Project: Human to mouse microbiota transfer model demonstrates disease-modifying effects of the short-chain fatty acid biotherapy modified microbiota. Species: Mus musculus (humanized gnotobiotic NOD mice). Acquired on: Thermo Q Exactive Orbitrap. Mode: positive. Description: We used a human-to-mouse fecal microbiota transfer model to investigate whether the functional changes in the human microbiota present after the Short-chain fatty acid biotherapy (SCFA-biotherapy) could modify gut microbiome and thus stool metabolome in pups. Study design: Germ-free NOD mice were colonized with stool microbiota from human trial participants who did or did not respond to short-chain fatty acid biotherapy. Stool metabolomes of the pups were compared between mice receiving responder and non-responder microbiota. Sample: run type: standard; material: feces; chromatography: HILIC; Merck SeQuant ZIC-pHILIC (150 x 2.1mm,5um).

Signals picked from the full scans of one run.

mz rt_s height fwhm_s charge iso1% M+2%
968.7765 736 1.4e5 41 - - -
183.0655 736 1.3e5 16 - - -
180.0445 736 1.2e5 86 - - -
542.8551 736 1.1e5 34 - - -
652.7594 736 9.5e4 21 - - -
620.8240 736 9.5e4 7 - - -
257.0634 737 3.0e5 12 - - -
172.0974 737 1.9e5 20 - - -
372.2494 737 1.7e5 10 - - -
210.1494 737 1.1e5 46 - - -
181.0500 738 6.4e5 18 - - -
102.1279 738 5.3e5 90 - - -
212.0789 738 4.4e5 19 - - -
212.0564 738 3.6e5 24 - - -
340.1795 738 1.6e5 9 - - -
769.8114 738 1.2e5 12 - - -
265.1385 738 9.4e4 11 - - -
103.0391 739 1.8e5 12 - - -
247.0694 739 1.4e5 13 - - -
127.0868 739 9.9e4 12 - - -
679.4517 739 9.9e4 11 - - -
212.1827 739 9.6e4 8 - - -
133.1338 740 2.0e5 13 - - -
165.0549 740 1.9e5 60 - - -
228.2327 740 1.1e5 6 - - -
679.5729 740 9.4e4 7 - - -
137.0811 740 9.3e4 17 - - -
205.0713 741 2.9e5 11 - - -
207.0766 741 2.9e5 11 - - -
747.8314 741 1.1e5 14 - - -
250.1892 742 1.1e5 17 - - -
261.1214 742 9.2e4 8 - - -
163.0394 743 3.7e5 18 - - -
226.0908 743 2.6e5 12 - - -
685.8295 743 1.2e5 14 - - -
735.8076 743 1.0e5 15 - - -
97.9914 744 9.4e5 9 - - -
738.8109 744 1.7e5 37 - - -
286.2130 744 9.8e4 9 - - -
1136.7417 744 9.7e4 27 - - -
